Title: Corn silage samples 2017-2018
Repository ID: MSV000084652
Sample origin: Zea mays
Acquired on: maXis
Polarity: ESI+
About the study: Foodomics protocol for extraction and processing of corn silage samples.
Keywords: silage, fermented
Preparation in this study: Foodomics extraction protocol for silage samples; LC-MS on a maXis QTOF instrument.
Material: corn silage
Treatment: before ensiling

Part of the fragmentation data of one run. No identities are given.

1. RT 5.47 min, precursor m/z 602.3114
strong (>30%): 455.259
medium (5-30%): 602.310 527.279 457.261 456.262 370.243 353.229 352.233 345.146 344.142 295.229 277.217 242.123
weak (<5%): 528.280 335.205 326.215 325.222 309.190 278.222 273.126 272.122 249.223 231.045 224.112 170.101 162.025 137.135 95.087

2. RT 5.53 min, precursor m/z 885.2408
strong (>30%): 885.241
medium (5-30%): 579.147 343.080 177.056
weak (<5%): 825.221 598.160 597.159 581.148 580.154 559.172 558.172 461.078 386.094 385.091 346.099 345.094 344.082 329.088 303.087 259.060 199.038 178.059 170.056 169.051 145.029 127.040 109.030

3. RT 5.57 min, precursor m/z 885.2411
strong (>30%): 885.241
medium (5-30%): 579.150 343.080 177.056
weak (<5%): 825.223 742.332 741.313 723.301 705.299 598.165 597.158 580.151 555.237 507.168 385.189 385.093 351.216 345.097 344.084 329.085 259.061 199.036 197.080 195.102 179.066 178.060 169.052 145.031

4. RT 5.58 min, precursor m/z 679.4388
strong (>30%): 351.216
medium (5-30%): 353.230 352.219
weak (<5%): 385.192 367.180 354.232 349.200 333.206 293.214

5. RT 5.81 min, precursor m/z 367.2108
strong (>30%): 279.122
medium (5-30%): 367.213 280.125 251.128 207.102 195.102 147.118 123.044 119.088
weak (<5%): 307.113 237.109 221.110 221.082 209.077 203.109 175.043 151.116 147.082 137.059 135.084 133.103 125.100 123.082 121.066 107.087 95.087 95.048 81.071

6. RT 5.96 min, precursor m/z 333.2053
strong (>30%): 333.204
medium (5-30%): 315.192 264.132 159.118 149.097
weak (<5%): 316.057 315.056 298.270 292.230 247.132 235.134 180.112 134.104 133.101 121.105 97.065 95.085 93.072 91.055 79.054

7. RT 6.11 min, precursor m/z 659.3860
strong (>30%): 369.196 367.181 351.184 349.171 335.223 333.203
medium (5-30%): 659.384 385.187 368.185 353.159 352.191 351.141 350.204 350.171 347.180 347.161 334.209 331.161 301.144 287.120 285.104 273.100 269.108 267.091 251.096 237.109 197.081 123.042

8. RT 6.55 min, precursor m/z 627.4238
strong (>30%): 335.221
medium (5-30%): 624.034 336.225 333.205 315.196 277.218
weak (<5%): 625.036 542.013 337.228 316.195 313.164 311.151 296.227 295.229 278.223 259.209 237.112 209.081 197.082 181.085 179.070 165.126 123.042

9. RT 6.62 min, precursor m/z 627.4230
strong (>30%): 335.221 315.194 295.229 277.218
medium (5-30%): 624.035 336.225 316.198 296.232 278.220 249.224 171.103
weak (<5%): 337.226 333.204 313.239 259.206 241.196 231.213 189.115 181.125 161.134 155.109 151.113 139.113 137.097 135.118 125.098 121.103 109.103

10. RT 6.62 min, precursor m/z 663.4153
strong (>30%): 369.197 351.185 335.221
medium (5-30%): 663.415 387.206 370.200 352.190 349.201 336.225
weak (<5%): 388.211 373.190 371.201 367.182 355.172 353.188 353.159 351.145 350.204 349.163 333.175 293.211 263.127 257.073 223.096 221.117 209.082 137.058 123.042

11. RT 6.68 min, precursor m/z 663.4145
strong (>30%): 387.207 369.196 351.186 335.222
medium (5-30%): 663.413 385.175 370.198 367.152 353.158 352.187 351.148 349.238 349.202 349.164 337.276 336.223 333.174 307.154 251.092 237.112 223.095 209.083 197.079 195.100 193.086 179.069 133.104 123.044

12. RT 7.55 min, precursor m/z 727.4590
strong (>30%): 727.459
medium (5-30%): 367.179 323.146 181.085 123.043
weak (<5%): 441.190 427.187 413.178 397.187 385.189 379.173 365.201 311.150 307.151 295.153 293.135 283.113 255.120 237.114 221.116 211.095 209.082 195.104 179.068 163.076 137.060 125.024 97.066
